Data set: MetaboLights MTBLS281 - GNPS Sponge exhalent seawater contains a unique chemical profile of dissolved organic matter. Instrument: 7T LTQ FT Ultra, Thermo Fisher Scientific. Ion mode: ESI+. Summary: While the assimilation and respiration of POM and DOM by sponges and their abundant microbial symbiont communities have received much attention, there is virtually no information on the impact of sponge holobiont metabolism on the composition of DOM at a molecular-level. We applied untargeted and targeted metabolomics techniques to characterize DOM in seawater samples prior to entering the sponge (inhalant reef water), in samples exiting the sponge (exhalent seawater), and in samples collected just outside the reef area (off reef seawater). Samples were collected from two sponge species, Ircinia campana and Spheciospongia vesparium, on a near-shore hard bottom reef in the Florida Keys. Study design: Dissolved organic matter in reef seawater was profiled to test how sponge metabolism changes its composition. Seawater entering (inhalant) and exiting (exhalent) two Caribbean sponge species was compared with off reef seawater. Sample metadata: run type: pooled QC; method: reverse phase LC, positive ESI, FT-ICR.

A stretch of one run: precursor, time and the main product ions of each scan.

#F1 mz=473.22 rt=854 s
373.0279 | 3.1
391.2243 | 4.8
393.2913 | 3.0
399.2052 | 2.4
401.2751 | 2.2
402.1607 | 2.4
409.1059 | 5.0
413.4604 | 2.6
415.2620 | 2.9
418.1957 | 2.2
419.0960 | 5.8
425.9496 | 3.4
427.2625 | 8.8
428.0934 | 3.0
436.2679 | 6.6
437.0054 | 17.8
438.3004 | 3.3
443.1920 | 2.7
445.1642 | 2.3
454.1702 | 20.7
455.1019 | 100.0
456.0799 | 22.3

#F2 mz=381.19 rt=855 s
189.0984 | 2.3
192.8725 | 2.3
235.2394 | 5.1
253.0845 | 3.5
259.0774 | 2.3
291.2210 | 2.8
292.9926 | 2.4
307.1435 | 2.3
317.1665 | 6.2
319.0670 | 6.0
321.0940 | 2.0
323.1932 | 3.8
325.0702 | 3.5
335.3233 | 13.5
336.1046 | 4.0
345.0756 | 20.5
362.9761 | 100.0
363.9354 | 7.6

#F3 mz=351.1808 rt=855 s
269.1747 | 2.4
275.1625 | 2.1
277.1862 | 2.1
287.0938 | 5.9
289.2323 | 3.3
291.2383 | 6.7
297.0421 | 2.4
305.0508 | 12.0
306.1444 | 4.4
306.9967 | 2.6
315.1022 | 18.5
323.0476 | 6.0
333.0753 | 100.0
334.1845 | 10.9

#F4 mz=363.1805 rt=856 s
156.0410 | 8.0
230.1619 | 93.2
235.1025 | 2.2
241.2629 | 2.3
257.1706 | 2.4
259.0811 | 2.5
273.1637 | 3.2
281.1978 | 3.3
285.2114 | 2.6
299.0927 | 4.6
301.0891 | 16.0
302.0648 | 5.5
303.0302 | 6.6
309.2452 | 2.9
317.1859 | 12.4
319.1691 | 3.5
327.0971 | 14.6
331.0276 | 3.7
335.0794 | 6.0
344.1652 | 11.7
345.0793 | 100.0
346.0798 | 10.0

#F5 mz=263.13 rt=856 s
162.9476 | 3.0
175.1385 | 2.5
177.1370 | 2.9
179.1034 | 2.9
185.0564 | 4.0
189.1273 | 3.7
190.9960 | 4.2
199.1118 | 4.8
201.1653 | 3.2
203.1277 | 10.5
203.9999 | 2.6
207.0509 | 3.8
217.0459 | 22.7
218.0771 | 3.5
219.0917 | 19.0
220.0895 | 2.7
221.0396 | 7.1
226.9828 | 9.6
233.0718 | 2.7
235.1180 | 8.9
244.2403 | 4.4
245.0577 | 100.0

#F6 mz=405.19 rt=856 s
205.0857 | 5.9
256.8993 | 2.3
277.0322 | 2.1
305.2404 | 2.2
313.2482 | 2.4
331.3063 | 2.2
340.9733 | 4.9
343.2026 | 3.2
345.2178 | 4.4
359.0091 | 12.0
360.2835 | 2.9
361.1664 | 4.2
369.1639 | 18.3
372.9841 | 2.4
375.2179 | 2.3
377.1519 | 3.2
386.0427 | 4.0
387.0785 | 100.0
388.0038 | 8.0

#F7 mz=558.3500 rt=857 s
215.0693 | 18.3
303.2435 | 5.7
347.2570 | 4.5
435.1546 | 5.9
476.9685 | 4.5
479.2978 | 5.7
495.0593 | 6.1
496.1444 | 6.8
498.0390 | 2.9
501.4964 | 3.0
505.1209 | 4.6
512.2579 | 5.4
513.1131 | 4.3
514.2769 | 6.3
515.0889 | 3.2
522.1295 | 11.5
522.6827 | 12.4
523.2031 | 83.6
529.0084 | 4.1
539.3612 | 11.1
540.1633 | 56.2
541.1299 | 100.0

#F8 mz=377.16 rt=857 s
231.0633 | 5.0
249.0650 | 2.2
255.2184 | 2.0
269.1401 | 2.1
295.0980 | 2.6
297.0514 | 2.5
299.1018 | 2.9
313.1464 | 5.4
315.1593 | 2.1
316.9742 | 3.5
330.1203 | 2.2
331.1177 | 15.9
332.1465 | 5.4
333.0501 | 4.9
340.2204 | 2.2
341.0628 | 12.4
342.0285 | 2.6
349.1126 | 5.1
358.2336 | 16.0
359.1471 | 100.0
360.0385 | 11.4

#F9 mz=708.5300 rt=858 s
301.1743 | 7.0
380.9144 | 6.6
498.3349 | 8.3
547.9624 | 9.4
573.1293 | 5.8
625.6932 | 6.2
628.3001 | 10.3
632.4849 | 6.9
636.3928 | 6.0
647.1562 | 11.2
649.1403 | 7.2
654.0640 | 8.4
655.1909 | 6.2
661.9009 | 6.9
663.2538 | 6.1
665.2595 | 10.9
672.0572 | 24.7
673.0441 | 24.0
689.7189 | 5.6
690.2356 | 100.0
691.0370 | 46.1
699.1658 | 8.7

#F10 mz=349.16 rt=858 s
221.0368 | 2.1
257.0966 | 3.5
261.0464 | 2.7
269.1337 | 2.7
271.0984 | 2.4
275.0979 | 3.3
285.0492 | 5.2
287.0112 | 4.6
289.1240 | 6.2
291.2762 | 3.0
295.1894 | 3.9
303.0476 | 11.9
305.0494 | 5.0
307.0794 | 3.6
313.1264 | 16.8
317.0332 | 2.4
319.2130 | 2.1
321.0777 | 2.9
330.3242 | 5.2
331.1442 | 100.0
332.0218 | 7.3

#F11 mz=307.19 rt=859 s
151.0329 | 2.2
179.0412 | 2.5
190.9737 | 2.8
207.1349 | 4.5
219.1015 | 2.5
220.8816 | 2.4
225.0587 | 2.5
229.1766 | 2.9
233.2013 | 2.5
243.1316 | 6.2
245.2206 | 4.2
247.2627 | 7.3
248.9803 | 2.5
251.0169 | 2.9
261.0328 | 11.5
261.9471 | 2.6
263.0721 | 4.0
270.9949 | 13.2
279.1127 | 6.8
288.2327 | 4.0
289.0893 | 100.0
290.1660 | 6.2

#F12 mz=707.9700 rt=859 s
237.2649 | 7.4
471.2784 | 6.1
567.2867 | 8.2
622.4359 | 6.1
623.9419 | 6.3
627.2615 | 5.6
628.3059 | 6.1
645.2141 | 12.3
646.0978 | 8.8
654.2958 | 7.6
662.8294 | 6.1
663.4749 | 14.9
664.2764 | 27.4
671.2891 | 36.2
672.2091 | 24.0
673.1480 | 8.6
675.1733 | 8.7
676.8302 | 12.8
681.2542 | 9.0
686.2592 | 8.0
689.1604 | 82.7
690.1932 | 100.0

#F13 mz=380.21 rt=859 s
116.0207 | 7.2
116.9426 | 3.1
119.0182 | 3.6
160.8781 | 3.8
171.9986 | 4.1
190.1168 | 26.2
220.0708 | 3.9
233.0259 | 3.7
234.0672 | 28.1
276.1814 | 100.0
294.2030 | 8.1
296.0060 | 2.8
317.1125 | 4.3
334.0986 | 6.8
335.2610 | 9.6
336.2073 | 3.8
338.0865 | 51.6
343.9154 | 5.6
345.0103 | 7.3
352.3439 | 2.4
362.1928 | 47.4
363.0546 | 31.5

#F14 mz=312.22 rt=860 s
191.1629 | 2.4
202.8394 | 2.5
206.0735 | 10.1
224.0601 | 2.7
235.0957 | 2.5
238.0398 | 3.2
249.0329 | 21.1
250.0525 | 4.4
252.0546 | 20.6
253.1501 | 7.8
263.9951 | 2.9
266.0072 | 21.0
267.0696 | 18.2
268.1938 | 6.4
269.1569 | 6.2
270.1531 | 3.3
276.1253 | 19.1
277.0718 | 8.7
280.2287 | 6.6
284.3574 | 9.4
294.0878 | 100.0
294.9331 | 50.4

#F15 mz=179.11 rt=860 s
118.9868 | 50.3
120.9065 | 5.5
133.0051 | 8.8
135.0360 | 3.0
137.0127 | 100.0
151.0364 | 5.5
160.9682 | 84.7

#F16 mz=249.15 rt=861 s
109.0759 | 2.3
136.9397 | 2.6
153.1374 | 2.3
159.0132 | 2.3
160.9198 | 3.5
164.9992 | 2.9
170.9205 | 3.7
174.9687 | 7.2
185.1573 | 5.6
187.1454 | 4.1
189.0994 | 14.3
191.1203 | 3.6
193.0470 | 4.9
203.0598 | 13.5
205.0929 | 5.7
207.0876 | 5.9
213.1444 | 5.8
216.9421 | 2.7
220.9985 | 8.3
231.0843 | 100.0
232.0652 | 2.3
234.0835 | 2.1

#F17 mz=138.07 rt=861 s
69.0186 | 15.1
79.9943 | 8.7
90.9935 | 5.9
92.8916 | 3.3
93.9578 | 3.3
95.0104 | 12.5
95.9174 | 100.0
96.8681 | 59.7
99.9543 | 5.9
109.0283 | 3.7
110.0367 | 52.7
115.9274 | 34.4
120.0080 | 39.5
121.0508 | 31.6
123.1244 | 3.4

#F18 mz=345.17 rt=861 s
229.1561 | 3.1
253.2146 | 3.7
266.8785 | 2.1
270.9937 | 2.6
281.1942 | 5.1
282.0729 | 2.3
283.2703 | 4.7
284.1851 | 3.4
285.1992 | 6.4
291.1240 | 3.1
299.1423 | 14.3
300.0176 | 3.0
301.1688 | 5.7
303.2027 | 3.0
309.1678 | 12.3
313.1585 | 4.2
317.1770 | 6.7
324.3281 | 2.4
326.2630 | 3.9
327.0460 | 100.0
328.0244 | 7.1

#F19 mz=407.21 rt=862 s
307.1440 | 2.2
315.2078 | 3.2
319.1403 | 2.2
325.1367 | 2.5
329.0914 | 5.2
333.1796 | 3.4
343.0956 | 7.8
345.2075 | 8.2
346.9998 | 4.0
350.9974 | 2.4
353.1376 | 3.7
360.9586 | 14.0
362.2263 | 5.5
363.1719 | 5.2
371.1452 | 19.9
372.2405 | 4.1
388.2427 | 6.8
389.1796 | 100.0
390.1232 | 7.3

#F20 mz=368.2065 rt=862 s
192.2336 | 14.3
236.1259 | 22.2
237.2033 | 6.0
251.0319 | 4.2
288.1108 | 4.4
296.1359 | 3.6
304.3421 | 4.6
305.1943 | 9.5
306.1048 | 4.9
307.9267 | 4.1
322.0899 | 11.6
323.1241 | 13.9
324.1983 | 6.0
325.1026 | 5.4
327.1539 | 3.6
332.1769 | 14.6
333.1213 | 27.2
338.0595 | 3.6
340.0852 | 4.9
349.1474 | 15.8
350.1060 | 96.8
351.0388 | 100.0

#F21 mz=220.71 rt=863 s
127.0521 | 3.9
137.0018 | 8.0
149.0871 | 4.1
150.9611 | 7.0
159.0081 | 3.5
161.0570 | 21.1
162.1142 | 3.4
163.1223 | 5.4
174.1219 | 5.4
175.0322 | 24.4
176.1103 | 7.2
177.0211 | 10.6
178.1020 | 11.5
179.1105 | 17.1
185.0929 | 3.8
189.1683 | 4.4
192.0739 | 18.0
193.1036 | 16.4
202.0454 | 61.6
203.0591 | 100.0
205.1949 | 4.5
206.1793 | 5.0

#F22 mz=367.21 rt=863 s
161.0368 | 2.8
236.2107 | 15.8
247.1237 | 2.0
281.2901 | 2.2
286.9949 | 8.2
288.0800 | 2.1
303.1489 | 5.4
306.3030 | 2.2
307.2117 | 3.9
313.2266 | 4.1
319.0638 | 2.5
321.0651 | 12.7
322.0207 | 4.1
323.1924 | 7.2
324.3514 | 2.3
331.0519 | 14.0
332.2540 | 3.4
339.0343 | 3.8
348.2467 | 4.7
349.1153 | 100.0
350.0885 | 20.3

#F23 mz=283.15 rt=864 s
134.0100 | 2.2
177.1882 | 2.1
207.0667 | 2.4
223.0624 | 17.6
225.0556 | 19.5
237.0294 | 5.3
239.1350 | 3.9
241.0881 | 2.7
247.0912 | 12.0
255.1770 | 5.1
265.0580 | 100.0
266.0215 | 4.7

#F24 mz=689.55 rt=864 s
376.8835 | 4.5
420.3069 | 4.0
471.2273 | 4.9
561.0140 | 10.0
579.1869 | 3.9
601.0923 | 4.4
606.9854 | 7.7
615.8393 | 4.0
617.2809 | 4.4
635.0805 | 10.8
644.1998 | 5.5
645.1748 | 4.3
651.3105 | 5.4
653.1973 | 13.8
654.3098 | 7.9
658.4761 | 4.0
661.3195 | 9.1
670.5369 | 5.9
671.1295 | 100.0
672.0927 | 56.3
672.8333 | 6.4
673.9889 | 4.1

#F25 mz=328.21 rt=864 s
154.9993 | 9.8
201.0603 | 6.9
230.2915 | 3.3
243.0648 | 2.9
247.7798 | 4.1
254.2531 | 4.3
256.1794 | 2.8
260.1264 | 3.8
265.2045 | 13.9
268.2829 | 3.4
269.0280 | 3.5
275.3458 | 3.1
282.0807 | 7.3
283.0247 | 92.2
284.0789 | 14.2
285.1913 | 3.9
287.0602 | 3.7
292.1370 | 8.8
292.9388 | 4.8
300.1554 | 5.1
310.1281 | 100.0
311.0107 | 56.2

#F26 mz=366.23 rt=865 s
232.1173 | 3.9
238.1901 | 5.6
239.1675 | 3.0
268.1408 | 3.1
275.9977 | 3.4
284.1180 | 4.1
287.0643 | 7.7
302.2612 | 6.1
302.9522 | 7.7
304.1195 | 3.7
305.9497 | 3.1
320.1300 | 8.9
321.0722 | 26.8
322.1543 | 6.9
329.2447 | 3.5
330.1028 | 11.2
331.0283 | 21.9
334.0617 | 3.4
338.2758 | 6.6
347.1502 | 3.7
348.0120 | 86.4
349.0182 | 100.0

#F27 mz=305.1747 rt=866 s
203.0636 | 3.2
207.1598 | 2.5
216.9735 | 2.7
227.0986 | 4.3
241.1798 | 4.6
243.2003 | 2.8
245.0742 | 5.6
247.0794 | 5.4
259.1367 | 10.6
261.2325 | 7.7
263.0976 | 2.3
269.1116 | 10.0
277.0616 | 3.9
287.0422 | 100.0
288.0512 | 2.3

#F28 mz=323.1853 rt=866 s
189.0333 | 2.1
217.1354 | 3.6
223.0567 | 2.1
235.1596 | 15.0
241.0575 | 3.4
245.2531 | 2.9
249.1885 | 5.3
250.7159 | 2.1
258.9852 | 5.8
261.1380 | 3.6
263.0388 | 6.0
267.1377 | 4.0
277.0512 | 16.1
279.2582 | 3.8
281.1978 | 3.1
287.1147 | 17.0
291.1024 | 3.6
295.1087 | 7.1
305.0722 | 100.0
306.1157 | 6.1

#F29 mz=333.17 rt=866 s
206.1701 | 2.9
227.0739 | 2.8
245.1248 | 2.6
255.1368 | 2.8
269.1303 | 10.2
271.1752 | 4.5
273.0356 | 6.9
275.0164 | 3.7
287.0948 | 19.5
288.0116 | 2.2
289.2281 | 3.6
297.1754 | 16.4
300.9744 | 2.1
303.1304 | 3.8
305.0455 | 4.7
315.0723 | 100.0
316.0801 | 5.7

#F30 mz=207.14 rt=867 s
70.9064 | 2.9
108.9469 | 4.3
119.0894 | 4.2
120.9951 | 2.3
123.0377 | 3.3
125.1593 | 2.1
130.9741 | 3.5
132.9287 | 2.6
137.0093 | 100.0
144.8911 | 2.8
147.0293 | 9.7
148.9534 | 26.0
150.8879 | 5.9
161.0219 | 13.8
163.0143 | 4.6
164.9647 | 21.0
165.9947 | 2.3
171.0383 | 6.1
178.9842 | 12.5
189.0486 | 68.6
189.8359 | 2.2
191.9787 | 2.9

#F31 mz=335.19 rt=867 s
195.2299 | 2.1
207.1553 | 4.1
243.1962 | 2.9
247.0900 | 2.1
257.1918 | 2.9
260.9750 | 5.0
271.2367 | 4.0
273.2092 | 3.5
275.1648 | 7.2
277.2744 | 5.5
281.1695 | 3.3
289.0815 | 19.2
289.9248 | 3.5
291.0819 | 2.9
293.0992 | 2.0
299.0417 | 20.1
307.0586 | 4.9
317.0559 | 100.0
318.1373 | 2.5

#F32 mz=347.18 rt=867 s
205.1180 | 2.3
249.1017 | 3.3
253.1438 | 2.0
255.3164 | 2.6
259.1995 | 2.0
269.1959 | 2.4
273.0956 | 3.3
275.0641 | 2.4
283.0152 | 5.9
287.1427 | 8.2
289.0443 | 4.1
291.1835 | 3.1
297.0833 | 2.2
301.1374 | 17.9
303.1301 | 5.3
305.3576 | 3.4
311.0859 | 15.9
315.2280 | 3.2
319.1434 | 6.0
328.2504 | 4.8
329.0341 | 100.0
330.1535 | 6.2

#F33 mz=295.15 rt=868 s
149.0921 | 3.2
159.0250 | 34.6
160.1117 | 6.9
166.9731 | 4.6
176.9778 | 4.8
207.1627 | 2.3
213.0890 | 2.7
220.9468 | 2.4
231.1743 | 4.4
233.1586 | 3.0
235.1346 | 5.4
237.0792 | 2.3
249.0856 | 16.3
250.1361 | 4.0
250.9524 | 3.9
253.0474 | 2.9
259.0395 | 11.6
263.1691 | 2.5
267.0143 | 5.0
276.1903 | 3.7
277.0603 | 100.0
277.9960 | 7.0

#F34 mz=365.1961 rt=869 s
221.1356 | 2.1
231.1357 | 4.4
241.2043 | 2.2
249.2190 | 2.3
251.1644 | 2.2
254.9650 | 2.1
283.2451 | 3.1
287.0629 | 3.4
289.1028 | 3.3
291.1174 | 3.3
301.1066 | 3.8
303.1187 | 6.9
304.9339 | 3.4
311.1594 | 3.8
319.1290 | 14.4
320.2923 | 5.3
321.0935 | 3.3
329.0919 | 20.3
337.0948 | 4.2
346.2344 | 8.0
347.1324 | 100.0
348.0306 | 14.8

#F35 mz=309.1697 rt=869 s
227.0886 | 2.9
230.9762 | 2.2
233.1780 | 2.8
234.9709 | 3.8
239.1211 | 3.3
245.0751 | 6.1
249.0388 | 8.2
251.0455 | 5.7
253.1884 | 2.7
255.1612 | 3.1
263.0694 | 20.8
264.0326 | 3.1
265.1513 | 2.9
267.2348 | 2.2
273.0778 | 19.0
277.1537 | 5.2
281.1378 | 6.2
290.0613 | 7.5
291.1027 | 100.0
292.0443 | 11.9

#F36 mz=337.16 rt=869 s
209.1308 | 2.0
210.1552 | 3.7
255.0955 | 2.0
257.0891 | 2.3
263.1971 | 3.0
273.1090 | 3.7
275.2567 | 2.1
277.0771 | 4.9
291.1000 | 14.9
291.9900 | 2.0
293.1156 | 3.6
294.1048 | 2.0
295.1578 | 2.3
301.2561 | 11.6
305.1331 | 2.9
309.0920 | 4.2
319.0953 | 100.0
320.1456 | 6.1
337.1553 | 4.1

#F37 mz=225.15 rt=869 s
121.1088 | 2.4
123.1309 | 3.3
147.0427 | 2.4
148.9458 | 4.5
161.0889 | 3.3
163.0256 | 2.4
164.9991 | 10.4
167.1497 | 6.1
169.0128 | 5.1
179.0796 | 15.2
180.0146 | 2.2
180.9637 | 3.7
182.0006 | 2.8
183.0393 | 9.9
183.9129 | 3.1
189.0221 | 5.3
195.0266 | 2.4
196.9985 | 8.9
204.0303 | 2.8
206.0436 | 4.9
207.0216 | 100.0
207.9683 | 2.6

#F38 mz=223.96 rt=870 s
84.9535 | 6.1
120.9192 | 10.2
135.0325 | 4.9
136.1099 | 3.7
136.9925 | 3.6
139.0052 | 12.5
149.0675 | 4.8
163.0038 | 16.3
164.9908 | 44.4
166.1304 | 4.6
167.0711 | 3.9
177.1789 | 9.9
178.0644 | 10.2
179.2221 | 4.1
181.0977 | 14.0
182.9564 | 12.7
187.0476 | 5.6
195.0901 | 9.7
202.9844 | 3.9
205.0079 | 100.0
206.0938 | 59.1
206.9900 | 11.6

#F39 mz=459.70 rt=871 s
314.0639 | 23.9
331.2054 | 8.4
342.9462 | 4.0
359.1999 | 5.9
372.1899 | 3.7
379.0467 | 3.7
395.1684 | 4.6
396.2283 | 4.0
397.2467 | 4.9
398.1791 | 4.2
399.2300 | 3.4
405.0724 | 8.3
413.1291 | 12.5
414.1139 | 7.3
415.1759 | 12.0
416.1534 | 5.6
423.2747 | 15.1
424.0898 | 4.8
431.2308 | 6.4
441.1029 | 100.0
442.1742 | 56.0
443.0042 | 6.3

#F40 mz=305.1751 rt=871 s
185.1480 | 5.4
207.2492 | 4.3
219.1678 | 3.0
226.1280 | 3.9
234.1169 | 3.0
235.2193 | 3.6
242.1463 | 3.7
246.1768 | 3.9
248.2703 | 4.2
259.3274 | 3.4
260.1546 | 8.5
262.1823 | 3.1
262.9500 | 4.2
264.0432 | 3.5
269.1164 | 3.3
270.1569 | 5.0
271.0453 | 4.3
274.0008 | 3.9
278.1949 | 3.4
287.1472 | 23.1
288.0860 | 100.0
289.0716 | 76.5

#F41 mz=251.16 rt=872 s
109.0647 | 2.2
123.1437 | 2.9
153.0623 | 2.3
161.0821 | 2.8
163.0736 | 2.5
165.0789 | 3.2
167.1117 | 2.9
173.2037 | 2.9
177.2247 | 2.0
187.1527 | 5.6
189.1906 | 4.2
191.0403 | 9.3
191.8823 | 2.9
192.8490 | 2.3
195.0716 | 2.3
205.0933 | 9.8
207.1073 | 2.5
209.2638 | 3.5
215.1502 | 11.2
223.1206 | 7.2
233.0211 | 100.0
233.8500 | 4.6

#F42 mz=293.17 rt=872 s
166.0868 | 2.2
183.1086 | 2.3
205.1221 | 3.4
211.0633 | 3.4
215.0997 | 6.5
219.2628 | 5.6
221.0942 | 2.9
229.1815 | 6.9
231.1663 | 3.5
233.0298 | 9.7
234.9075 | 2.6
237.0726 | 3.4
247.1414 | 22.4
248.0527 | 2.0
249.0559 | 9.0
251.1218 | 6.1
257.1823 | 13.1
263.2036 | 2.3
265.1771 | 29.7
274.1368 | 3.2
274.9949 | 100.0
276.0195 | 4.5

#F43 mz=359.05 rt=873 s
213.1310 | 2.7
256.2700 | 9.1
269.1277 | 2.2
271.0490 | 2.1
281.3268 | 3.4
285.2252 | 5.4
295.1100 | 6.6
297.1590 | 2.5
299.1129 | 9.1
312.0868 | 3.6
313.0998 | 17.4
314.0766 | 5.1
315.2220 | 5.0
322.2299 | 4.1
323.1002 | 10.3
327.1474 | 3.9
331.1301 | 3.5
340.1893 | 20.3
341.1015 | 100.0
342.1191 | 5.6

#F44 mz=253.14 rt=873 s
124.9658 | 3.8
133.0697 | 2.2
151.0534 | 2.2
157.1115 | 4.0
163.1250 | 5.8
174.9767 | 2.1
178.9600 | 3.6
180.9424 | 2.2
193.0554 | 3.4
195.2179 | 4.1
197.1684 | 7.3
203.1494 | 2.3
207.0816 | 12.8
209.1227 | 2.6
211.0610 | 10.5
217.0189 | 14.0
225.1371 | 5.1
234.1597 | 3.6
235.0789 | 100.0
236.2393 | 4.4

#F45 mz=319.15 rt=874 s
175.2050 | 2.4
201.1282 | 2.5
217.1468 | 2.6
231.0675 | 2.4
237.0908 | 2.4
245.0658 | 3.6
247.2629 | 2.2
255.1310 | 6.4
257.1049 | 4.2
259.1394 | 7.2
260.9749 | 3.4
263.1702 | 2.1
273.0953 | 22.4
275.2759 | 4.4
277.1255 | 3.9
283.1082 | 14.0
287.1494 | 3.1
289.1969 | 2.2
291.0501 | 8.4
301.0219 | 100.0

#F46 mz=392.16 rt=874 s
129.9771 | 4.3
149.0051 | 3.3
149.8768 | 3.4
158.0910 | 5.7
245.1107 | 17.1
247.2187 | 3.3
275.0106 | 3.4
315.1758 | 7.5
319.0417 | 4.8
328.1610 | 6.8
329.1133 | 7.2
330.2657 | 4.2
331.2029 | 5.2
346.0689 | 17.2
347.1132 | 13.0
348.0266 | 5.6
356.1247 | 12.5
357.1496 | 8.4
362.1054 | 3.2
373.1553 | 3.6
374.1689 | 100.0
375.0789 | 31.6

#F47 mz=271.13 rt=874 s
106.9386 | 8.9
132.9785 | 3.9
139.0889 | 2.1
145.1324 | 2.6
171.1523 | 3.1
173.1007 | 2.9
177.0483 | 3.8
196.9805 | 4.7
201.1819 | 6.0
209.1107 | 4.9
211.1068 | 9.1
212.9702 | 4.7
215.0884 | 4.7
225.0780 | 17.0
227.0703 | 3.3
229.1391 | 8.0
235.0985 | 15.8
239.2173 | 2.1
243.1347 | 7.3
253.0811 | 100.0
254.1822 | 6.0
256.1428 | 3.0

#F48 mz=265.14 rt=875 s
148.9884 | 2.2
159.1336 | 2.9
165.0857 | 2.4
175.2121 | 2.3
177.1642 | 2.4
187.0756 | 3.7
189.0577 | 3.2
191.1200 | 3.2
203.0873 | 5.3
205.0284 | 9.7
206.9359 | 3.9
209.0985 | 4.8
219.0035 | 17.5
220.9964 | 11.9
222.9490 | 5.2
229.1310 | 12.5
237.0078 | 8.9
247.0781 | 100.0
248.1331 | 4.5
250.0951 | 3.5

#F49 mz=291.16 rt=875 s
149.0465 | 2.7
171.1158 | 3.1
209.0173 | 2.9
213.2372 | 4.2
217.1505 | 4.2
219.1100 | 3.3
220.9736 | 4.6
226.9666 | 4.6
229.2012 | 3.6
231.0806 | 10.1
233.1963 | 3.3
235.1387 | 2.7
245.1215 | 15.9
247.1375 | 6.5
249.2176 | 5.0
255.0800 | 10.0
259.1038 | 3.4
261.1127 | 3.9
263.0024 | 11.3
272.1133 | 4.0
273.0511 | 100.0
274.1893 | 2.8

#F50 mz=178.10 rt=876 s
54.9202 | 3.7
68.9789 | 6.5
81.0444 | 4.5
82.9951 | 18.2
85.9811 | 4.1
87.9039 | 5.3
96.9595 | 79.1
99.9155 | 7.9
107.0194 | 12.8
124.0462 | 3.8
124.9738 | 100.0
136.0104 | 2.6
142.0420 | 32.7
149.9759 | 2.5
160.0602 | 4.6
161.0267 | 2.2

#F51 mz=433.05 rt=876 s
144.9155 | 7.3
225.0390 | 6.2
243.1060 | 26.3
244.0983 | 46.9
269.0789 | 8.6
269.9974 | 3.5
287.2482 | 15.1
288.0822 | 7.3
306.1433 | 4.5
368.1187 | 7.1
369.0733 | 10.2
371.0677 | 12.7
373.0934 | 6.3
386.2258 | 3.6
387.0434 | 21.5
388.2522 | 3.2
389.2092 | 4.5
396.2191 | 9.2
397.0388 | 33.6
414.1676 | 51.8
415.1013 | 100.0
416.0176 | 4.8

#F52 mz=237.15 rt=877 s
109.1219 | 2.4
119.0945 | 2.9
134.9847 | 4.1
149.0959 | 3.7
151.1781 | 2.2
159.0468 | 4.3
163.1741 | 4.6
167.0622 | 2.4
173.0136 | 10.1
175.0895 | 3.7
177.0267 | 19.3
179.0990 | 4.3
181.0939 | 5.2
191.0600 | 16.4
192.9896 | 3.3
195.1228 | 8.1
201.1223 | 7.4
204.9760 | 7.5
209.0448 | 8.2
219.0498 | 100.0
219.9469 | 3.9
222.1791 | 2.7

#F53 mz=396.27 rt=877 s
159.1866 | 2.6
173.2041 | 2.6
260.1904 | 10.4
278.1857 | 9.4
288.0404 | 3.8
306.2238 | 44.7
314.7552 | 3.6
324.2255 | 100.0
332.2639 | 3.5
333.1239 | 4.8
350.2808 | 29.8
351.1308 | 6.4
360.2226 | 4.0
361.0802 | 7.9
368.1915 | 2.2
378.1426 | 34.3
379.1006 | 27.0

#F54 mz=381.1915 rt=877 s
235.1936 | 3.2
253.0656 | 10.6
276.2048 | 2.5
276.9757 | 5.5
287.0594 | 2.6
291.1494 | 3.1
293.1449 | 2.5
317.0061 | 5.8
318.2232 | 3.6
319.2541 | 6.8
323.0833 | 5.6
327.2141 | 4.0
335.0460 | 13.9
335.8947 | 5.5
337.1933 | 4.9
339.2961 | 4.7
345.0801 | 16.9
346.1620 | 4.7
353.2284 | 5.7
354.2344 | 3.0
363.0700 | 100.0
364.1012 | 35.9

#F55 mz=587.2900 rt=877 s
345.1758 | 3.1
430.9597 | 5.0
463.1159 | 3.3
481.2514 | 6.6
504.9478 | 5.6
507.1112 | 3.5
511.8244 | 3.1
523.4076 | 3.5
525.3096 | 5.6
527.1291 | 6.7
541.1713 | 4.3
542.1061 | 8.5
543.2734 | 12.8
544.1189 | 5.8
544.9477 | 4.2
551.1034 | 15.6
552.1615 | 5.5
554.9099 | 3.2
559.5030 | 5.6
568.2675 | 11.0
569.0177 | 100.0
570.1064 | 27.6

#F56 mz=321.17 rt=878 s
173.0613 | 2.4
201.0991 | 2.2
205.0881 | 2.2
219.0528 | 2.2
231.1588 | 2.8
233.1341 | 6.3
239.0756 | 2.9
246.1052 | 3.9
247.0844 | 4.6
257.1568 | 13.4
259.1462 | 4.2
261.0775 | 11.1
263.0854 | 4.5
275.0869 | 17.5
276.9992 | 5.2
279.0670 | 3.6
285.2107 | 16.1
288.9481 | 3.9
293.0372 | 6.0
303.1371 | 100.0
304.0161 | 3.8
306.1761 | 2.4

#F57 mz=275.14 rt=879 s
138.0983 | 4.4
174.9828 | 2.0
187.0253 | 2.1
190.9175 | 2.9
197.1285 | 2.4
201.0687 | 2.2
211.0045 | 4.3
213.1549 | 2.2
215.1146 | 8.1
217.0120 | 4.1
219.0448 | 2.0
229.0873 | 10.6
230.1554 | 100.0
231.1508 | 5.3
233.1500 | 7.9
239.0330 | 6.4
247.0190 | 9.0
248.1375 | 2.0
257.0405 | 71.5
258.1774 | 5.7

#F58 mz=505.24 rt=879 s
377.1996 | 4.5
407.1927 | 2.2
416.1548 | 2.8
423.0994 | 4.2
433.2264 | 2.8
441.2762 | 7.4
442.3138 | 2.9
443.1013 | 4.4
445.2077 | 5.5
447.1394 | 2.2
451.0929 | 3.5
459.0840 | 13.0
461.1350 | 4.4
469.0847 | 21.8
470.1254 | 5.3
473.0413 | 4.3
477.1793 | 3.5
484.7083 | 2.4
486.2300 | 2.6
487.1239 | 100.0
488.0669 | 13.9
505.2407 | 2.3

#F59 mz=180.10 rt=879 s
68.8781 | 8.5
81.0893 | 3.6
82.9417 | 17.9
86.0250 | 2.3
96.9548 | 75.2
97.9926 | 4.8
99.9224 | 3.3
106.9555 | 8.3
110.0229 | 2.6
120.1140 | 2.3
124.0850 | 3.1
124.9361 | 100.0
134.0065 | 2.1
136.0007 | 3.3
137.0780 | 2.9
138.0898 | 10.4
142.1510 | 31.3
152.0939 | 8.9
153.1351 | 2.9
161.9997 | 43.4
163.1727 | 7.9
165.1218 | 4.4

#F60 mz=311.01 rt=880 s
146.9152 | 7.4
165.1088 | 8.4
223.0819 | 4.4
225.1481 | 14.0
235.1655 | 3.2
239.2229 | 2.6
246.1016 | 2.7
247.0876 | 5.4
249.0493 | 6.3
250.2993 | 4.8
251.1217 | 7.0
255.1635 | 4.5
257.0156 | 4.0
265.1270 | 25.9
267.0077 | 11.6
275.1417 | 11.3
279.0374 | 3.5
282.2270 | 5.3
283.2031 | 9.9
292.1196 | 14.3
293.0271 | 100.0
294.0020 | 5.3

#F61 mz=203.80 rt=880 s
110.8740 | 10.8
126.1141 | 15.0
131.0594 | 9.2
143.0354 | 9.1
144.0935 | 14.0
145.0775 | 16.8
147.0937 | 10.0
149.1799 | 13.5
156.9436 | 27.8
158.1713 | 8.9
159.1112 | 20.9
161.1049 | 37.6
162.1138 | 13.7
163.0938 | 8.9
168.0272 | 14.6
175.0333 | 60.0
176.0121 | 29.8
182.9221 | 9.9
185.0466 | 98.5
185.9929 | 100.0
187.1121 | 10.8
189.2057 | 11.5

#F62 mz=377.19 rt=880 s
271.1649 | 3.2
279.2390 | 2.3
285.1877 | 2.6
289.1800 | 2.3
291.0726 | 2.2
297.1359 | 2.8
299.1414 | 2.2
303.0763 | 3.5
313.2486 | 6.4
315.2916 | 2.7
317.1476 | 3.3
323.1653 | 2.7
331.0110 | 12.8
332.1888 | 3.0
333.1602 | 3.0
341.1982 | 12.2
345.1253 | 3.3
349.0973 | 3.3
358.1323 | 9.0
359.0925 | 100.0
360.0941 | 7.5

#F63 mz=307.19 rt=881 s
161.0910 | 2.3
179.1266 | 2.4
199.2455 | 3.0
207.0075 | 4.0
229.0035 | 2.3
233.1140 | 3.4
243.0604 | 7.0
245.0114 | 3.1
246.9902 | 11.4
249.1134 | 5.3
251.1294 | 2.1
253.0636 | 2.7
260.9872 | 14.5
262.0877 | 6.9
263.1825 | 7.9
265.0882 | 2.9
271.1750 | 19.4
275.0520 | 4.3
279.1705 | 5.5
288.1181 | 2.6
289.0525 | 100.0
290.1562 | 5.0
